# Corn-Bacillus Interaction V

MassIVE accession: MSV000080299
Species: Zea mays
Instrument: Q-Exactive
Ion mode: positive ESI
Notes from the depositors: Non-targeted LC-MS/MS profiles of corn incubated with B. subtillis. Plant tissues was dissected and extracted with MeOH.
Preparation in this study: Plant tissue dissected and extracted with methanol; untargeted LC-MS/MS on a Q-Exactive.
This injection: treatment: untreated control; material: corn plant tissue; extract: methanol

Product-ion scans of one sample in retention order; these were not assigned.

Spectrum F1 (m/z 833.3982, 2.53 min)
84.0816=0.04
98.0974=0.04
100.0766=0.02
112.1122=0.19
119.0507=0.08
129.1404=0.21
145.0305=0.07
147.0442=1.00
148.0476=0.10
155.1202=0.06
177.0549=0.40
178.0606=0.05
203.1183=0.09
204.1022=0.34
205.1082=0.04
275.1751=0.13
833.3986=0.43

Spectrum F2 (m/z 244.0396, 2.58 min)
86.0971=0.02
179.9968=0.24
197.0146=0.04
198.0075=1.00
199.0108=0.09
216.0182=0.18
221.0252=0.03

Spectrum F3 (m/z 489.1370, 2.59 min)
85.0292=0.01
92.1053=0.01
95.1327=0.01
140.0700=0.03
166.0391=0.01
166.0522=0.03
169.0499=0.01
177.0564=0.02
217.0499=0.01
232.0707=0.23
233.0775=0.07
279.0475=0.11
280.0545=0.01
458.1280=0.04
459.1314=0.01
489.1371=1.00

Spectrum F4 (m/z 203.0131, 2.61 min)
80.9458=0.04
84.9599=0.28
102.9718=0.03
116.9675=0.09
127.0288=0.15
138.9879=0.08
139.9824=0.77
141.0260=0.44
143.9988=0.09
147.0441=0.56
150.0334=1.00
159.0388=0.09
162.0077=0.19
163.0021=0.09
198.0109=0.02

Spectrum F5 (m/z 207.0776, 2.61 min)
84.9599=0.73
102.9703=0.14
120.9809=0.06
125.9864=0.13
143.9970=0.32
149.0598=0.05
162.0076=0.04
166.0501=1.00
167.0535=0.11

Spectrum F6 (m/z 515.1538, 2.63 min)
86.0969=0.02
87.0450=0.02
140.0685=0.18
147.0046=0.02
166.0519=0.04
194.0474=0.03
213.0468=0.02
232.0709=0.22
233.0808=0.05
305.0674=0.09
449.8843=0.03
515.1523=1.00

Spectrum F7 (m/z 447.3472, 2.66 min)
120.0820=0.05
161.0980=0.07
162.1019=0.06
195.2127=0.05
196.0628=0.05
201.0912=0.18
245.0675=0.28
267.0671=0.08
267.7690=0.05
271.0470=0.21
289.0528=1.00
347.3914=0.05
363.1461=0.05
400.7231=0.05
401.9926=0.05
405.1591=0.31

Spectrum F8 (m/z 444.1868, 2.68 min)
85.0294=0.11
87.0082=0.03
97.0294=0.04
103.0401=0.06
105.0196=0.23
127.0391=0.12
133.0665=0.05
145.0514=0.05
161.0963=1.00
162.1019=0.14
196.0635=0.06
231.0535=0.05
249.0639=0.04
265.0536=0.02

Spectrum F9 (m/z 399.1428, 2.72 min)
85.1019=0.03
89.0607=0.09
101.0605=0.04
111.0454=0.08
117.0711=0.04
121.0310=0.02
127.0404=0.03
129.0561=0.10
133.0860=0.25
140.0702=0.02
147.0666=0.04
156.1030=0.02
167.0722=0.03
217.0501=0.03
232.0706=1.00
233.0782=0.11
256.8055=0.02
259.1944=0.03
330.1118=0.07
383.1548=0.10
399.1424=0.97

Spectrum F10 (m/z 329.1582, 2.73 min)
84.9601=0.05
90.9774=0.10
110.0337=0.05
123.0426=0.09
124.0886=0.10
137.0592=0.05
147.0451=0.09
147.0845=0.04
151.0229=0.07
165.0550=0.05
165.1154=0.11
179.0184=0.08
182.0968=0.08
183.0658=0.23
207.1270=0.25
211.0465=0.05
220.9375=0.06
223.0457=0.08
237.9111=0.06
255.1245=0.22
302.1057=0.10
329.1620=1.00

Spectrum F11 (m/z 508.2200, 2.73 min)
85.0070=0.05
137.0598=1.00
140.0700=0.24
145.0665=0.25
151.0410=0.08
157.0670=0.29
158.0705=0.07
161.0617=0.19
162.0707=0.08
169.0667=0.20
177.0548=0.51
260.7582=0.06
261.0938=0.19
281.1212=0.29
282.1241=0.07
293.1200=0.12
302.1018=0.87
311.1323=0.11
330.0978=0.49
347.0981=0.42
348.1061=0.23
412.2251=0.07

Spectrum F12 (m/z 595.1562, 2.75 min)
85.0295=0.36
137.0614=0.09
166.0521=0.08
177.0572=0.28
205.0479=0.64
287.0574=0.13
299.0554=0.65
300.0642=0.23
323.0598=0.17
325.0744=0.15
329.0712=0.17
339.0929=0.18
353.0713=0.16
367.0818=0.33
369.0683=0.08
395.0764=0.63
396.0879=0.20
413.0878=1.00
414.0913=0.37
431.0993=0.67
432.1090=0.20
449.1165=0.24

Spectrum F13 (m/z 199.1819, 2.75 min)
88.9685=0.26
90.9487=0.08
97.0077=0.11
100.0757=0.20
106.9921=0.17
107.9517=0.09
125.0027=0.43
125.9612=0.13
128.9509=1.00
131.9745=0.18
135.9456=0.43
141.0757=0.07
146.9615=0.78
153.9562=0.26
155.9769=0.07
158.0032=0.15
158.9615=0.39
159.9713=0.09
176.0138=0.13
176.9743=0.12
177.9821=0.06
199.1808=0.31

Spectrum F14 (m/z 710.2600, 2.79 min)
76.0219=0.20
93.0346=0.14
106.0424=0.05
116.0183=0.05
121.0664=0.16
144.0135=0.05
149.0598=0.41
153.0929=0.10
162.0223=0.23
177.0549=0.28
179.0486=0.52
181.0859=0.32
193.0350=0.13
193.0860=0.92
194.0925=0.16
209.0811=1.00
210.0880=0.12
233.0627=0.15
308.0910=0.80
309.0963=0.10
371.1286=0.19
710.2610=0.15

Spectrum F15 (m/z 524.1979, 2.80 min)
93.0342=0.11
97.0297=0.06
106.0296=0.10
121.0659=0.12
124.0408=0.31
131.0508=0.11
140.0696=0.11
146.0748=0.06
149.0602=0.45
153.0930=0.19
163.0773=0.06
165.0931=0.08
177.0551=0.59
181.0882=0.27
193.0864=1.00
194.0919=0.11
196.0621=0.07
207.0685=0.07
209.0842=0.82
210.0861=0.08
268.0853=0.08
385.3980=0.06

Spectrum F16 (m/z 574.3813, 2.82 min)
81.0710=0.05
117.0913=1.00
121.0295=0.06
140.0686=0.70
156.1571=0.05
169.0779=0.07
175.1328=0.41
215.0834=0.10
233.1768=0.07
367.2707=0.45
368.2761=0.10
496.0810=0.06

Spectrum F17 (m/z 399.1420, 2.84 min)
85.1021=0.03
101.0605=0.03
111.0452=0.03
117.0712=0.03
129.0562=0.07
147.0668=0.03
151.0393=0.39
217.0501=0.02
232.0709=1.00
233.0783=0.15
245.0807=0.03
383.1533=0.03
399.1421=0.93

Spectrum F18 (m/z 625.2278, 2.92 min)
76.0586=0.05
88.0003=0.04
149.0759=0.08
177.0558=0.08
205.0474=0.76
206.0522=0.06
232.0732=0.09
341.1429=0.06
385.1340=0.29
399.1499=0.26
561.5894=0.07
625.2269=1.00

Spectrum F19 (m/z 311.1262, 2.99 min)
84.9607=0.22
107.0493=1.00
123.0431=0.08
137.0615=0.23
148.0883=0.10
151.0402=0.08
161.0613=0.08
174.9023=0.11
175.0756=0.53
192.9110=0.45
210.9242=0.11
220.9086=0.18
221.0994=0.37
233.0972=0.08
238.9198=0.27
248.8777=0.09
248.9047=0.78
249.0954=0.19
266.9105=0.55
281.1180=0.13
284.9246=0.08
288.9314=0.22

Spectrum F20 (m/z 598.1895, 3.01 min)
89.0605=0.02
110.0612=0.05
123.0449=0.03
127.0403=0.06
138.0551=0.23
166.0501=1.00
167.0556=0.09
194.0450=0.14
447.3521=0.02

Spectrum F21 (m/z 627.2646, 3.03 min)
79.9191=0.02
80.0796=0.02
137.9651=0.03
140.0700=0.03
161.0624=0.03
166.0517=0.06
177.0567=0.03
194.1803=0.03
205.8910=0.03
220.8439=0.03
273.1714=0.15
345.1931=0.15
346.2002=0.03
349.8850=0.03
408.8250=0.03
489.2403=0.04
490.2413=0.05
627.2629=1.00

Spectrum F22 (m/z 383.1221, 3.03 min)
81.0709=0.05
102.0921=0.10
117.0555=0.06
123.1181=0.06
142.1176=0.05
202.0625=0.20
266.7435=0.05
316.2709=0.05
319.0743=0.23
351.0953=1.00
352.1012=0.11

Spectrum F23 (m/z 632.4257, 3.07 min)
101.8879=0.05
110.0190=0.05
115.0763=0.09
117.0911=1.00
118.0948=0.05
127.0410=0.06
140.0699=0.33
171.1522=0.05
175.1329=0.54
176.1386=0.06
233.1776=0.23
320.7632=0.05
367.2738=0.06
409.6743=0.06
425.3118=0.39
447.3540=0.07
552.8074=0.07
580.5440=0.06

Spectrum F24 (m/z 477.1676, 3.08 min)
80.9482=0.02
89.0604=0.06
107.0869=0.01
111.8776=0.02
130.9192=0.01
145.0670=0.02
301.0907=0.01
301.1227=0.08
347.1051=0.10
349.8802=0.02
403.0992=0.03
459.1649=0.03
477.1666=1.00

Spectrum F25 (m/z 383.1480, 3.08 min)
202.0627=0.24
212.8547=0.05
289.2566=0.05
383.1477=1.00

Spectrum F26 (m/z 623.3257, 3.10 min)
389.2514=0.69
390.2553=0.18
461.2719=1.00
462.2751=0.30
463.2858=0.05
551.3034=0.18
552.3165=0.05
623.3250=0.66

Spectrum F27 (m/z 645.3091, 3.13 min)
82.9817=0.01
103.0764=0.05
127.0403=0.01
131.0703=0.36
189.1142=0.02
304.1674=0.01
439.2970=0.03
447.3505=0.02
483.2653=0.09
484.2636=0.05
645.3076=1.00

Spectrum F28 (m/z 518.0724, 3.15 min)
78.9110=0.03
133.0871=0.03
140.0246=0.03
147.0442=0.48
161.0419=0.03
185.0016=0.07
194.0472=0.05
198.9814=0.05
299.0630=0.04
366.0366=1.00
367.0462=0.20
518.0801=0.05

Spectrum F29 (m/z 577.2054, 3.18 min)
87.0448=0.04
89.0598=0.37
109.0056=0.03
133.0873=0.18
133.1027=0.23
177.0544=0.04
177.1137=0.04
184.1217=0.04
347.1046=0.04
372.9062=0.05
381.1309=0.04
410.1361=0.33
411.1435=0.06
577.2032=1.00

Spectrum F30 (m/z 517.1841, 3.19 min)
103.0396=0.02
139.0604=0.02
167.0724=0.02
173.9856=0.03
185.0013=0.03
187.1809=0.02
198.9810=0.03
295.0393=0.03
304.0385=0.02
366.0371=0.73
367.0459=0.08
373.6657=0.02
517.1830=1.00

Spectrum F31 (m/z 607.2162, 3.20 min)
80.1074=0.05
89.0604=0.13
133.0875=0.11
140.0700=0.06
410.1392=0.13
607.2133=1.00

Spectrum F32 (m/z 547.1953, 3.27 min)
89.0605=0.04
350.1188=0.03
365.1030=0.03
380.1243=0.28
381.1361=0.09
388.9035=0.02
547.1946=1.00

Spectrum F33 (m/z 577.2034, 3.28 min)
149.0187=0.04
237.7680=0.04
261.1688=0.05
281.0097=0.04
307.9303=0.04
345.6568=0.05
369.1989=0.08
380.1284=0.05
387.2101=0.08
410.1425=0.22
441.0551=0.05
577.2045=1.00

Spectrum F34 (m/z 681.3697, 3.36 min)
201.8388=0.02
365.4106=0.02
447.2932=0.49
448.2976=0.11
519.3145=0.87
520.3175=0.25
609.3453=0.30
610.3496=0.12
681.3672=1.00

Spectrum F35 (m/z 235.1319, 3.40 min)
84.9605=0.09
98.9764=0.05
125.9661=0.06
133.0915=0.05
145.1243=0.25
149.0613=0.07
166.0525=0.28
167.0952=0.06
170.9596=0.27
172.9546=0.08
172.9801=0.31
173.0142=0.09
177.0553=0.58
178.0522=0.33
179.1094=0.45
194.0472=0.08
196.0607=0.94
213.9244=0.07
235.1312=1.00

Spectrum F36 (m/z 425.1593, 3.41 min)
80.9489=0.03
90.9776=0.14
214.9214=0.04
220.9364=0.06
226.1439=0.03
230.9413=0.04
232.0718=0.03
232.9286=0.33
250.9422=0.14
263.1631=0.05
280.0773=0.03
280.1050=0.18
282.1185=0.04
288.9269=0.05
425.1585=1.00

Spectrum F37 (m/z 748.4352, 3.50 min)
85.0291=0.10
104.0135=0.06
105.0191=0.07
109.0294=0.06
109.1029=0.05
115.0762=0.06
117.0911=1.00
124.0876=0.05
127.0409=0.24
175.1354=0.35
189.8230=0.05
224.7576=0.05
233.1775=0.09
236.0898=0.05
483.3594=0.10
493.0864=0.06

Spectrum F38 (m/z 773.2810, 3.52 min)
145.0277=0.09
163.9543=0.04
179.9132=0.04
184.0762=0.26
228.8431=0.04
398.2638=0.04
440.1538=0.05
453.1612=0.22
454.1616=0.08
605.2055=0.06
773.2784=1.00

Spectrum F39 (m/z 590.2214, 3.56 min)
137.0616=0.15
147.0454=0.11
148.8171=0.03
162.0695=0.04
219.0838=0.04
228.1046=0.06
247.0796=0.04
251.9935=0.04
275.0742=0.06
276.0764=0.04
276.1319=0.03
307.1013=0.16
308.1029=0.05
318.1035=0.03
332.1329=0.19
348.1305=0.04
349.1352=0.04
364.1546=0.30
365.1632=0.05
410.1449=0.04
528.2020=1.00
529.2082=0.31

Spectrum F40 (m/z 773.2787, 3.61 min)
78.8877=0.05
94.0845=0.05
103.0400=0.05
127.0403=0.07
132.0877=0.06
145.0272=0.12
184.0758=0.35
304.2402=0.07
453.1609=0.27
544.8254=0.07
773.2809=1.00

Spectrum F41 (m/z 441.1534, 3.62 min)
90.9776=0.04
97.0653=0.04
105.0706=0.13
115.0763=0.14
117.0923=0.17
133.0650=0.32
161.0598=1.00
162.0651=0.08
175.1353=0.04
191.0725=0.17
193.0862=0.41
214.9202=0.04
232.0748=0.16
232.9308=0.16
250.9414=0.06
256.1586=0.03
278.1469=0.06
365.2816=0.04
381.1357=0.04
441.1585=0.13

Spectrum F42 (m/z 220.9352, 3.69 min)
84.9604=0.05
87.0450=0.03
90.9768=1.00
91.0543=0.17
111.9696=0.04
118.0423=0.02
119.0494=0.44
134.0135=0.03
135.0456=0.14
139.9648=0.03
145.0663=0.03
157.9758=0.05
163.0393=0.34
163.0778=0.13
174.9875=0.02
176.9818=0.04
178.1226=0.37
180.0677=0.05
186.0921=0.02
199.9986=0.04

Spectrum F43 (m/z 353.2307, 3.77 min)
107.0501=0.02
119.0504=0.03
124.0883=0.03
147.0442=0.40
148.0880=0.04
230.1402=0.18
231.1463=0.02
288.9323=0.02
308.9044=0.06
321.0801=0.03
353.2303=1.00

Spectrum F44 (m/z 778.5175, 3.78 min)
86.0971=0.04
99.0810=0.03
115.0768=0.14
117.0911=1.00
118.0957=0.04
146.9835=0.04
149.1413=0.03
175.1330=0.41
184.0751=0.09
233.1786=0.19
491.9541=0.04
721.4939=0.05

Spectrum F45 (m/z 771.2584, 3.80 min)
109.1095=0.05
184.0760=0.43
204.0424=0.06
205.0477=1.00
215.9579=0.06
232.0723=0.09
262.2567=0.09
399.1481=0.24
453.7249=0.06
462.3960=0.06
771.2595=0.84

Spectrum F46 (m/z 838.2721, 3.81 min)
109.0297=0.10
127.0406=0.10
145.0290=0.11
169.0517=0.08
177.0549=1.00
178.0606=0.10
303.0908=0.08
345.1015=0.03

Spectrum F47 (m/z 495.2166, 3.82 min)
90.9774=0.08
333.1676=1.00
334.1756=0.11
495.2213=0.51

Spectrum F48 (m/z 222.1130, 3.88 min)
91.0555=0.14
93.0710=0.12
113.9654=0.83
119.0510=0.41
131.9761=0.24
135.0455=0.07
137.9659=0.06
141.9610=0.73
155.9774=0.62
156.9853=0.17
159.9493=0.06
159.9720=0.97
163.0418=0.29
163.0785=0.15
165.0575=0.15
174.9955=0.06
176.9837=0.15
177.9594=0.30
178.1257=0.44
200.0006=0.21
200.9760=0.49
222.1168=1.00

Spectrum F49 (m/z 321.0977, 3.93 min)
107.9118=0.03
143.0507=0.06
146.0373=0.04
161.0599=1.00
162.0648=0.08
175.0757=0.25
196.0234=0.03
201.0547=0.42
205.0497=0.28
219.0678=0.06
229.0516=0.09
247.0641=0.20
257.1101=0.35
258.1135=0.07
275.1211=0.21
276.1235=0.04
277.1108=0.06
303.0888=0.04

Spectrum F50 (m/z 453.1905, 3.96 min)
131.0494=0.23
133.0660=0.03
137.0611=0.03
161.0622=0.10
163.0779=0.13
168.0478=0.02
178.0638=0.03
282.9081=0.04
413.2726=0.12
453.1887=1.00

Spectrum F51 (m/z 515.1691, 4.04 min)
103.0543=0.09
105.0709=0.04
107.0501=0.03
131.0493=1.00
132.0527=0.11
133.0649=0.08
149.0613=0.04
161.0600=0.42
162.0653=0.04
163.0756=0.40
164.0814=0.06
185.0575=0.13
351.1202=0.13
352.1297=0.03

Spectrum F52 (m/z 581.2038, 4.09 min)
91.0547=0.06
100.8820=0.05
119.0501=0.11
125.0609=0.07
147.0441=1.00
149.0617=0.35
153.0929=0.06
167.0725=0.09
177.0562=0.11
181.0515=0.06
181.0870=0.15
207.0686=0.07
207.1033=0.09
209.0808=0.44
245.0827=0.06
322.1121=0.06
402.4286=0.06
417.1594=0.10

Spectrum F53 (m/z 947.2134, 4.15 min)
109.0286=0.33
145.0305=0.25
177.0548=1.00
182.9985=0.20
201.0101=0.22
243.0220=0.22
261.0083=0.08
269.0331=0.58
275.0221=0.36
279.0203=0.09
287.0457=0.35
293.0334=0.42
294.0399=0.08
311.0485=0.12
377.0615=0.27
387.0665=0.21
419.0649=0.45
427.0754=0.11
437.0839=0.09
461.0861=0.07
553.1002=0.53
554.1187=0.24

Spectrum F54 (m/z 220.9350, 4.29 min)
84.9603=0.04
88.9049=0.03
90.9767=1.00
91.0552=0.13
107.0862=0.03
119.0491=0.43
133.0660=0.05
135.0455=0.05
139.9648=0.04
153.9815=0.04
157.9751=0.05
163.0392=0.28
163.0778=0.13
178.1227=0.40
180.0680=0.04

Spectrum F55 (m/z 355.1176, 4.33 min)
81.0704=0.03
90.9768=0.37
107.0499=0.03
119.0503=0.10
124.0876=0.05
147.0441=1.00
148.0497=0.10
211.0771=0.03
217.0890=0.02
220.9346=0.30
231.1450=0.02
251.1065=0.03
269.0349=0.02
271.1004=0.07
277.0902=0.02
288.9236=0.15
308.9050=0.07

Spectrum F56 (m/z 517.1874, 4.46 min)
117.1592=0.03
119.0506=0.14
137.0610=0.10
147.0441=1.00
148.0489=0.05
149.8756=0.03
209.0499=0.03
261.0948=0.03
293.1202=0.05
303.3174=0.03
321.1139=0.03
322.1214=0.05
353.1380=0.37
354.1483=0.11
372.8198=0.03

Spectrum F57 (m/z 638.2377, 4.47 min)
90.9770=0.07
116.1095=0.07
119.0503=0.24
137.0615=0.11
147.0442=0.98
161.0615=0.10
177.0569=0.10
201.0577=0.25
241.8014=0.07
264.0230=0.06
277.0891=0.26
282.7360=0.06
305.0859=0.35
306.0896=0.07
307.1004=0.25
310.8893=0.06
319.1003=0.08
337.1071=1.00
355.1233=0.12
442.1714=0.11
474.1981=0.10
509.2740=0.29

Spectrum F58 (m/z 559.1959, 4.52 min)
87.0446=0.02
89.0605=0.07
103.0553=0.04
105.0705=0.04
131.0493=1.00
132.0543=0.12
133.0664=0.12
133.0867=0.03
137.0504=0.03
137.0598=0.24
147.0459=0.07
161.0599=0.39
162.0640=0.04
163.0755=0.62
164.0800=0.06
179.0722=0.03
185.0598=0.07
193.0882=0.02
233.0821=0.12
288.9254=0.03
395.1528=0.08
447.3533=0.02

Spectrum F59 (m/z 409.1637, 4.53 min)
80.9444=0.02
80.9487=0.12
81.0706=0.03
82.9457=0.04
86.0976=0.03
90.9774=0.04
103.0817=0.02
173.1535=0.02
319.1982=0.08
329.7169=0.02
337.2106=0.13
409.1624=1.00

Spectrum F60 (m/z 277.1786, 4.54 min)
80.0220=0.04
80.9480=0.81
81.0705=0.04
90.9775=0.14
91.0550=0.16
105.0708=0.15
117.0711=0.14
123.1179=0.04
124.1133=0.03
133.1020=0.04
141.1212=0.04
149.0249=0.20
155.0865=0.04
191.0887=0.04
204.0469=0.04
213.9248=0.05
219.0599=0.18
230.9587=0.08
233.1357=0.19
235.1725=0.07
248.8953=0.05
277.1767=1.00
